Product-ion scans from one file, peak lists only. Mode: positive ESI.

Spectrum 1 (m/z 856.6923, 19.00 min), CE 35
- 274.092; 100
- 275.095; 4
- 282.087; 4
- 292.103; 27
- 328.187; 4
- 427.785; 3
- 451.653; 3
- 470.265; 3
- 492.861; 4
- 635.346; 4
- 661.862; 3
- 687.127; 4
- 688.882; 4
- 696.166; 3
- 704.896; 4
- 731.073; 3
- 738.903; 4
- 743.402; 5
- 743.652; 4
- 743.658; 6
- 744.156; 22
- 771.769; 3
- 782.598; 3
- 837.428; 3
- 839.126; 5
- 839.460; 54
- 839.795; 37
- 840.128; 5

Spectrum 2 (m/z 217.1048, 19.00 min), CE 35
- 115.041; 23
- 133.068; 7
- 157.105; 6
- 158.965; 7
- 171.085; 12
- 171.121; 12
- 176.967; 100
- 189.085; 11
- 189.097; 12
- 189.122; 6
- 189.133; 8
- 189.998; 24
- 190.009; 27
- 193.021; 6
- 194.007; 7
- 194.033; 26
- 194.045; 28
- 194.978; 11
- 194.988; 12
- 198.108; 5
- 199.106; 12
- 199.118; 12
- 199.142; 7
- 199.154; 7
- 199.982; 27
- 199.994; 28
- 208.008; 21
- 208.020; 23

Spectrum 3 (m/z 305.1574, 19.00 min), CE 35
- 145.068; 17
- 163.079; 13
- 166.091; 13
- 180.107; 8
- 181.110; 2
- 243.097; 6
- 243.113; 6
- 245.157; 4
- 245.173; 4
- 247.105; 100
- 248.041; 3
- 248.057; 3
- 263.007; 2
- 287.118; 4
- 287.156; 4
- 287.187; 3

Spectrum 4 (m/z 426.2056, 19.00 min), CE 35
- 168.101; 2
- 180.102; 34
- 181.105; 3
- 211.180; 4
- 212.184; 3
- 227.175; 5
- 228.179; 5
- 232.133; 2
- 233.117; 2
- 233.154; 14
- 249.110; 8
- 249.147; 5
- 250.118; 5
- 250.143; 5
- 251.126; 29
- 251.162; 9
- 293.186; 5
- 294.189; 6
- 305.186; 100
- 306.189; 12
- 367.106; 7
- 385.117; 4
- 403.128; 11
- 407.133; 2
- 408.138; 11
- 409.148; 5
- 409.186; 8
- 409.219; 3

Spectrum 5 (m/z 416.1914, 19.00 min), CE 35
- 147.083; 19
- 159.120; 46
- 160.123; 4
- 163.078; 5
- 187.105; 5
- 187.115; 6
- 205.115; 100
- 206.118; 4
- 206.130; 4
- 240.150; 5
- 240.165; 10
- 247.139; 3
- 299.115; 2
- 299.137; 6
- 317.148; 7
- 318.151; 3
- 335.134; 2
- 335.160; 4
- 345.117; 4
- 345.145; 10
- 363.127; 6
- 364.130; 4
- 364.160; 8
- 381.168; 4
- 382.140; 2
- 382.171; 4

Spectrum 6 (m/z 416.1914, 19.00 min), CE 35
- 147.083; 35
- 159.120; 78
- 160.123; 8
- 163.078; 4
- 187.105; 11
- 187.115; 29
- 206.118; 18
- 206.130; 43
- 229.127; 3
- 240.150; 12
- 240.165; 27
- 247.139; 5
- 299.115; 4
- 299.136; 7
- 317.124; 12
- 317.148; 21
- 318.151; 3
- 335.159; 5
- 345.117; 11
- 345.144; 20
- 363.127; 25
- 363.156; 100
- 364.130; 9
- 364.159; 15
- 381.136; 14
- 381.168; 36
- 382.140; 6
- 382.171; 11

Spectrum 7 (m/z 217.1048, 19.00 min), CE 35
- 115.039; 31
- 126.091; 3
- 133.065; 7
- 143.085; 3
- 157.101; 9
- 159.029; 3
- 159.117; 2
- 161.096; 6
- 171.081; 15
- 171.117; 18
- 173.096; 3
- 173.133; 5
- 175.075; 6
- 175.112; 10
- 176.972; 85
- 189.091; 13
- 189.128; 15
- 194.011; 3
- 194.039; 26
- 194.982; 100
- 198.113; 10
- 199.076; 6
- 199.112; 20
- 199.148; 10
- 200.071; 3
- 200.128; 2
- 208.014; 93
- 212.985; 6

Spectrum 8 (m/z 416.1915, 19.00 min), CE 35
- 147.083; 44
- 159.120; 100
- 160.123; 9
- 163.078; 7
- 187.105; 14
- 187.116; 37
- 206.118; 21
- 206.130; 52
- 240.150; 13
- 240.165; 28
- 247.139; 6
- 299.115; 5
- 299.137; 9
- 317.124; 13
- 317.148; 26
- 318.151; 3
- 335.159; 6
- 345.117; 16
- 345.144; 28
- 363.127; 87
- 364.130; 12
- 364.160; 22
- 381.116; 4
- 381.168; 30
- 381.193; 5
- 382.140; 11
- 382.171; 20
- 393.088; 3

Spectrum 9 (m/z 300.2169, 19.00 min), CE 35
- 139.040; 5
- 139.064; 6
- 241.088; 100
- 242.046; 9
- 283.120; 4

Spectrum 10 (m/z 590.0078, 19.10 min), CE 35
- 187.108; 5
- 300.192; 6
- 385.730; 5
- 393.709; 4
- 442.272; 8
- 443.243; 13
- 443.744; 6
- 485.788; 5
- 486.304; 67
- 487.306; 16
- 490.780; 6
- 499.785; 20
- 500.289; 10
- 522.299; 8
- 522.633; 5
- 527.974; 45
- 528.308; 37
- 528.642; 15
- 543.325; 100
- 544.328; 26
- 545.330; 4
- 547.801; 9
- 548.297; 10
- 556.807; 32
- 557.308; 18
- 557.809; 5
- 569.857; 6
- 573.400; 13

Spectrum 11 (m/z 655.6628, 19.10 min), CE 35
- 601.976; 2
- 607.645; 4
- 607.979; 4
- 608.648; 2
- 630.984; 5
- 631.319; 5
- 631.651; 3
- 635.321; 3
- 635.655; 7
- 635.989; 7
- 636.323; 4
- 636.657; 2
- 639.656; 24
- 639.989; 27
- 640.325; 15
- 640.658; 7
- 640.988; 2
- 641.325; 3
- 641.656; 2
- 643.991; 2
- 644.994; 6
- 645.328; 7
- 645.659; 100
- 645.993; 96
- 646.327; 44
- 646.661; 12

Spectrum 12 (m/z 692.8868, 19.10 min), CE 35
- 229.118; 15
- 328.187; 76
- 428.249; 24
- 456.249; 22
- 567.997; 28
- 568.330; 40
- 568.666; 21
- 577.328; 100
- 577.662; 68
- 577.997; 39
- 578.330; 25
- 578.663; 16
- 596.337; 17
- 596.669; 25
- 610.839; 18
- 611.312; 26
- 617.842; 14
- 634.923; 13
- 635.607; 40
- 635.859; 72
- 636.108; 36
- 636.358; 29
- 636.608; 15
- 667.377; 22
- 667.878; 23
- 674.702; 13
- 677.049; 16
- 677.377; 54

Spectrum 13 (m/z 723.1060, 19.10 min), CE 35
- 547.265; 4
- 555.338; 3
- 555.839; 2
- 673.076; 3
- 673.846; 3
- 674.097; 5
- 674.346; 5
- 692.609; 2
- 698.856; 3
- 699.363; 4
- 703.116; 65
- 703.366; 100
- 703.617; 87
- 703.867; 56
- 704.118; 28
- 704.364; 6
- 705.478; 3

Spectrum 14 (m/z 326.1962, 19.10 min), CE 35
- 183.145; 44
- 267.074; 100
- 267.962; 3
- 268.001; 3

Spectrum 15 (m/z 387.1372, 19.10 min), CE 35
- 150.040; 2
- 178.026; 17
- 179.039; 3
- 179.067; 6
- 192.106; 4
- 193.047; 5
- 195.051; 4
- 195.063; 2
- 219.064; 10
- 311.079; 4
- 311.102; 8
- 327.101; 3
- 328.129; 2
- 369.109; 4
- 369.139; 6
- 370.123; 100
- 370.147; 6
- 371.127; 13
- 371.210; 3
- 371.240; 5

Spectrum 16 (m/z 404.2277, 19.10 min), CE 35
- 137.134; 4
- 210.177; 43
- 210.190; 100
- 211.046; 4
- 211.193; 11
- 227.062; 5
- 228.066; 5
- 229.038; 10
- 229.056; 16
- 229.074; 9
- 229.089; 21
- 229.126; 3
- 229.190; 17
- 229.204; 42
- 246.077; 4
- 247.054; 5
- 247.070; 11
- 323.088; 5
- 341.100; 6
- 344.099; 3
- 359.111; 5
- 375.082; 4
- 386.137; 3
- 386.196; 8
- 386.230; 15
- 387.225; 4
- 390.108; 9

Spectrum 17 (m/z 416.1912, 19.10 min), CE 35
- 147.083; 8
- 159.031; 3
- 159.120; 18
- 187.105; 3
- 187.115; 6
- 205.127; 100
- 206.118; 4
- 206.130; 9
- 240.150; 4
- 240.165; 9
- 314.195; 3
- 317.124; 3
- 317.148; 6
- 345.117; 3
- 345.144; 5
- 363.127; 15
- 364.130; 2
- 364.159; 4
- 382.139; 5
- 382.171; 9
- 388.166; 2
- 398.107; 3

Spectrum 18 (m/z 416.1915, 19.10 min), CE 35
- 147.083; 20
- 159.032; 5
- 159.120; 43
- 160.123; 5
- 187.105; 6
- 187.116; 17
- 205.115; 100
- 206.118; 10
- 206.130; 24
- 240.150; 11
- 240.165; 23
- 314.172; 4
- 314.196; 8
- 317.124; 8
- 317.148; 14
- 327.214; 4
- 345.117; 7
- 345.145; 13
- 364.130; 6
- 364.160; 10
- 381.168; 21
- 382.140; 8
- 382.171; 13
- 387.132; 4
- 387.164; 8
- 388.134; 5
- 388.166; 8
- 398.107; 7

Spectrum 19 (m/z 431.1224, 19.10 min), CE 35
- 167.089; 15
- 191.109; 4
- 219.105; 4
- 253.131; 5
- 253.148; 11
- 254.134; 8
- 254.151; 17
- 255.092; 41
- 255.109; 99
- 255.164; 7
- 256.112; 8
- 256.176; 6
- 367.119; 20
- 367.148; 34
- 368.125; 8
- 368.156; 15
- 386.102; 26
- 386.134; 46
- 404.111; 62
- 404.145; 100
- 413.164; 11
- 415.233; 14
- 415.269; 25
- 421.117; 14
- 421.154; 24
- 426.122; 12
- 426.159; 19

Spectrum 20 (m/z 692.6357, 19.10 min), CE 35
- 228.134; 11
- 229.118; 12
- 300.192; 16
- 328.187; 100
- 329.190; 16
- 456.246; 19
- 567.995; 56
- 568.330; 55
- 568.664; 28
- 577.328; 31
- 577.662; 37
- 577.995; 16
- 587.003; 19
- 587.337; 19
- 610.840; 8
- 611.090; 9
- 611.316; 7
- 635.607; 46
- 635.858; 79
- 636.109; 62
- 636.359; 33
- 636.609; 6
- 677.047; 12
- 677.126; 11
- 677.378; 46
- 677.627; 26
- 677.715; 7
- 677.876; 10

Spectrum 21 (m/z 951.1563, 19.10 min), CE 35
- 428.250; 11
- 711.403; 8
- 719.881; 12
- 720.382; 9
- 759.860; 100
- 760.361; 85
- 760.861; 48
- 761.361; 19
- 808.741; 38
- 809.076; 52
- 809.407; 43
- 809.743; 22
- 845.424; 16
- 845.757; 34
- 846.090; 32
- 846.422; 19
- 851.761; 9
- 884.784; 16
- 885.118; 17
- 885.451; 10
- 924.503; 51
- 924.837; 84
- 925.171; 72
- 925.505; 44
- 925.840; 12
- 935.965; 24
- 936.466; 27
- 936.967; 16

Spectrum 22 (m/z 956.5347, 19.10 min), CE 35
- 486.303; 4
- 526.298; 5
- 543.325; 12
- 656.409; 8
- 668.396; 16
- 668.893; 21
- 669.391; 11
- 677.402; 100
- 677.903; 69
- 678.404; 18
- 734.915; 4
- 753.425; 5
- 770.452; 13
- 771.455; 4
- 883.536; 15
- 884.528; 4
- 885.008; 5
- 930.461; 7
- 934.522; 7
- 935.023; 6
- 935.524; 5
- 939.020; 8
- 939.516; 6
- 941.529; 8
- 942.030; 8
- 947.529; 13
- 948.027; 13
- 948.526; 4

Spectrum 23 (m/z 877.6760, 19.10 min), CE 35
- 274.092; 100
- 275.096; 12
- 292.103; 34
- 366.139; 21
- 428.250; 19
- 592.812; 17
- 605.305; 42
- 605.640; 42
- 605.973; 27
- 606.307; 13
- 621.323; 23
- 621.824; 18
- 657.235; 30
- 759.860; 93
- 760.361; 69
- 760.861; 34
- 764.388; 30
- 764.639; 77
- 764.890; 84
- 765.140; 70
- 765.390; 41
- 765.641; 12
- 805.152; 30
- 805.403; 42
- 805.652; 32
- 805.904; 20
- 808.741; 13
- 809.399; 13

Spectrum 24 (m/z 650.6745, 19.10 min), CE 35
- 619.991; 15
- 620.325; 15
- 620.660; 11
- 623.992; 14
- 624.326; 15
- 624.660; 16
- 625.995; 20
- 626.329; 20
- 628.997; 11
- 629.995; 46
- 630.329; 45
- 630.664; 45
- 630.998; 31
- 631.333; 13
- 634.667; 43
- 635.001; 44
- 635.335; 25
- 635.999; 100
- 636.333; 85
- 636.667; 44
- 637.001; 14
- 638.667; 43
- 639.000; 48
- 639.333; 28
- 640.670; 87
- 641.004; 77
- 641.339; 36
- 641.673; 11

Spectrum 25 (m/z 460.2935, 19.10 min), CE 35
- 285.110; 3
- 370.108; 5
- 443.267; 100
- 443.768; 59
- 444.270; 16
- 451.780; 64
- 452.282; 9

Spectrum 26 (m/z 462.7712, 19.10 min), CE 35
- 286.143; 2
- 287.126; 3
- 410.231; 2
- 432.245; 2
- 440.227; 11
- 440.729; 5
- 444.163; 2
- 454.258; 100
- 454.759; 33

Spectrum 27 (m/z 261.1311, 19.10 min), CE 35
- 188.123; 4
- 207.095; 7
- 207.108; 9
- 215.113; 5
- 216.107; 19
- 216.120; 19
- 217.111; 10
- 217.123; 5
- 219.108; 5
- 233.088; 4
- 233.099; 14
- 233.112; 16
- 233.124; 9
- 237.876; 5
- 237.888; 14
- 237.900; 99
- 237.916; 100
- 239.014; 22
- 239.029; 22
- 243.072; 5
- 243.093; 34
- 243.109; 36
- 243.130; 19
- 243.146; 15
- 251.108; 5
- 251.125; 6
- 255.910; 48
- 255.928; 50

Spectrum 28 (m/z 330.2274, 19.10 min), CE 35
- 109.101; 69
- 110.104; 56
- 111.108; 3
- 127.112; 32
- 128.115; 27
- 144.102; 4
- 145.049; 6
- 146.053; 4
- 151.112; 3
- 152.115; 3
- 153.055; 8
- 153.127; 3
- 169.122; 7
- 170.126; 9
- 187.133; 5
- 188.136; 7
- 192.118; 21
- 253.144; 3
- 254.147; 14
- 271.154; 23
- 272.157; 100
- 273.159; 14
- 291.031; 3
- 313.216; 3
- 314.085; 5
- 314.139; 3
- 315.139; 9
- 315.195; 3

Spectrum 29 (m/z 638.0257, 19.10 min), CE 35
- 214.082; 7
- 285.156; 7
- 313.151; 19
- 331.161; 10
- 426.235; 8
- 444.245; 14
- 465.736; 11
- 486.304; 53
- 487.306; 13
- 506.265; 7
- 515.270; 25
- 515.771; 13
- 543.325; 100
- 544.328; 27
- 557.814; 7
- 562.807; 11
- 569.857; 10
- 571.812; 26
- 572.315; 16
- 584.004; 12
- 584.338; 12
- 613.373; 22
- 613.875; 14
- 619.828; 12
- 620.324; 13
- 620.824; 8
- 626.348; 11
- 626.682; 8

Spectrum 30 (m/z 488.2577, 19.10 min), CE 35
- 175.119; 18
- 244.157; 27
- 254.060; 19
- 259.140; 15
- 272.166; 32
- 276.167; 36
- 311.205; 23
- 312.102; 20
- 312.123; 34
- 312.218; 100
- 313.105; 40
- 313.220; 13
- 331.143; 18
- 389.251; 57
- 413.029; 13
- 432.207; 47
- 432.875; 16
- 447.992; 14
- 460.904; 19
- 463.898; 14
- 468.293; 18
- 469.275; 49
- 469.902; 65
- 470.236; 64
- 470.285; 55
- 470.570; 15
- 479.499; 19
- 479.750; 17

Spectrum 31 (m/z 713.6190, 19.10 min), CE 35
- 300.192; 6
- 420.234; 9
- 428.250; 23
- 455.753; 28
- 456.255; 14
- 483.256; 14
- 491.272; 21
- 491.773; 11
- 519.782; 20
- 520.284; 12
- 554.293; 10
- 578.653; 5
- 605.305; 95
- 605.640; 100
- 605.973; 66
- 606.307; 30
- 606.640; 9
- 611.314; 28
- 612.318; 9
- 624.312; 28
- 624.647; 29
- 624.980; 21
- 625.314; 10
- 647.992; 8
- 648.326; 7
- 648.659; 7
- 664.090; 5
- 667.378; 5

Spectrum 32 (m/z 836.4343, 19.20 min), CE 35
- 547.250; 3
- 565.262; 9
- 566.264; 3
- 634.339; 5
- 634.838; 4
- 675.420; 4
- 703.415; 5
- 772.115; 3
- 772.258; 5
- 772.400; 4
- 772.542; 5
- 774.264; 20
- 774.402; 65
- 774.543; 100
- 774.685; 99
- 774.828; 81
- 774.970; 51
- 775.113; 33
- 775.255; 16
- 775.396; 6
- 812.425; 4
- 812.567; 11
- 812.710; 20
- 812.851; 21
- 812.994; 18
- 813.137; 14
- 813.279; 8
- 813.419; 3

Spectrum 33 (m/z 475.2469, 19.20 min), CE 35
- 164.037; 6
- 241.143; 9
- 253.143; 31
- 256.170; 6
- 261.060; 6
- 286.147; 15
- 298.141; 32
- 298.171; 8
- 298.201; 9
- 299.089; 10
- 299.146; 44
- 299.184; 24
- 300.123; 6
- 300.158; 34
- 305.186; 10
- 306.189; 20
- 311.131; 25
- 314.142; 7
- 328.157; 14
- 346.205; 23
- 370.168; 100
- 371.171; 10
- 374.163; 45
- 398.162; 8
- 416.174; 17
- 417.175; 9
- 439.197; 7
- 459.280; 32

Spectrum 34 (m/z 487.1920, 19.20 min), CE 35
- 137.062; 7
- 189.095; 7
- 215.098; 8
- 215.111; 19
- 233.108; 100
- 234.111; 11
- 234.126; 23
- 252.121; 13
- 252.138; 27
- 257.124; 6
- 275.135; 10
- 311.075; 7
- 311.147; 7
- 311.169; 16
- 311.191; 9
- 312.135; 10
- 329.053; 16
- 329.077; 36
- 371.060; 8
- 371.090; 13
- 383.060; 6
- 383.091; 11
- 391.120; 6
- 391.153; 10
- 399.087; 9
- 411.087; 6
- 427.084; 9
- 469.097; 6

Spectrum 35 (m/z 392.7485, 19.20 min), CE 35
- 133.088; 5
- 155.102; 2
- 177.115; 6
- 199.129; 9
- 221.143; 2
- 243.141; 3
- 243.157; 7
- 265.171; 2
- 340.220; 3
- 362.205; 2
- 362.234; 4
- 384.249; 100
- 384.274; 5
- 385.220; 3
- 385.252; 5

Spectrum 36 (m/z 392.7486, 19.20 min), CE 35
- 133.088; 9
- 155.102; 5
- 177.115; 2
- 199.118; 7
- 199.130; 3
- 221.143; 4
- 243.158; 2
- 265.172; 4
- 340.194; 4
- 340.220; 7
- 362.206; 4
- 362.234; 7
- 384.217; 100
- 384.718; 45
- 385.252; 10

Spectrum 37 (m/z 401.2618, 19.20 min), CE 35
- 384.217; 61
- 384.249; 100
- 384.274; 5
- 385.220; 6
- 385.252; 7
- 392.730; 90
- 393.231; 7
- 393.264; 12
- 393.765; 4

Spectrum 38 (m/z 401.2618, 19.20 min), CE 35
- 384.377; 21
- 392.823; 100

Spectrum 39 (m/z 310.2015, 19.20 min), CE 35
- 85.030; 19
- 91.056; 5
- 93.072; 10
- 103.039; 4
- 105.072; 5
- 107.088; 8
- 121.104; 31
- 131.089; 17
- 144.105; 9
- 149.100; 24
- 157.054; 9
- 159.069; 39
- 167.111; 11
- 251.119; 100
- 251.148; 6
- 252.122; 8
- 252.139; 8
- 287.069; 3
- 287.106; 6
- 287.127; 5
- 292.092; 4
- 292.112; 4
- 292.145; 4
- 293.128; 8
- 293.148; 9
- 293.164; 3
- 293.182; 3
- 293.201; 3

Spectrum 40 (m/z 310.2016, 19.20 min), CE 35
- 85.030; 6
- 93.072; 7
- 107.088; 7
- 121.104; 56
- 131.089; 9
- 149.100; 17
- 159.069; 10
- 167.111; 18
- 251.108; 6
- 251.136; 100
- 252.123; 7
- 252.140; 7
- 265.135; 4
- 265.152; 5
- 274.083; 5
- 274.102; 4
- 286.999; 5
- 287.019; 4
- 287.107; 7
- 287.127; 7
- 291.147; 4
- 292.092; 6
- 292.110; 9
- 292.128; 5
- 293.128; 17
- 293.148; 16
- 293.165; 5
- 293.201; 4

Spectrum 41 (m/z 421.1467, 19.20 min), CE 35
- 245.022; 100
- 246.009; 10
- 341.085; 3
- 403.046; 2
- 403.066; 3

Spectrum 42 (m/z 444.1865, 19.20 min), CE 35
- 189.095; 3
- 215.112; 2
- 251.135; 100
- 391.153; 3
- 403.108; 3
- 403.142; 4

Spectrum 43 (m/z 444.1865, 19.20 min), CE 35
- 137.062; 6
- 189.095; 2
- 233.108; 10
- 234.126; 9
- 251.117; 47
- 251.134; 100
- 252.121; 4
- 252.137; 9
- 391.153; 2
- 403.107; 2
- 403.142; 4

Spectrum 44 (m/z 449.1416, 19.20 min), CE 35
- 273.051; 100
- 273.958; 2
- 274.001; 2

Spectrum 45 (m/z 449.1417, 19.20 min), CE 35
- 273.012; 100
- 273.970; 2
- 273.995; 2

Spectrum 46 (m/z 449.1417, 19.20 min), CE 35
- 181.014; 3
- 199.014; 6
- 199.025; 17
- 271.790; 2
- 272.153; 29
- 272.172; 60
- 273.175; 14
- 274.101; 49
- 274.120; 100
- 274.151; 2
- 314.146; 2
- 315.129; 4
- 333.128; 4
- 391.207; 3
- 403.104; 5
- 431.217; 4

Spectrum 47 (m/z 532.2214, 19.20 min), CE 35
- 217.159; 78
- 218.162; 9
- 235.169; 65
- 236.173; 7
- 355.144; 4
- 356.148; 7
- 356.189; 6
- 357.204; 26
- 411.202; 100
- 412.205; 11
- 515.177; 3
- 523.304; 5

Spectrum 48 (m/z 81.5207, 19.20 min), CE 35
- 56.966; 31
- 61.008; 19
- 70.014; 100
- 79.017; 88

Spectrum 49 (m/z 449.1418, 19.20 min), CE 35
- 181.014; 2
- 199.014; 7
- 199.026; 17
- 274.121; 100
- 314.146; 5
- 315.130; 4
- 333.129; 2
- 403.070; 4
- 403.104; 7

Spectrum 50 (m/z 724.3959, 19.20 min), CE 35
- 235.108; 6
- 235.123; 14
- 279.132; 6
- 279.151; 13
- 295.183; 3
- 323.155; 11
- 323.180; 19
- 367.179; 9
- 367.208; 16
- 385.220; 3
- 411.202; 7
- 411.237; 11
- 429.248; 4
- 455.225; 5
- 455.266; 8
- 499.248; 4
- 499.295; 6
- 543.324; 4
- 605.302; 7
- 605.366; 10
- 649.395; 4
- 661.323; 8
- 662.327; 3
- 662.399; 5
- 707.404; 100
- 707.465; 6
- 708.328; 11
- 708.408; 15

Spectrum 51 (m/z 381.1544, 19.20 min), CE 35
- 117.072; 2
- 159.032; 2
- 159.120; 13
- 177.131; 100
- 178.134; 4
- 205.127; 2
- 299.115; 3
- 299.137; 5
- 345.117; 2
- 345.144; 4
- 364.130; 2
- 364.160; 4
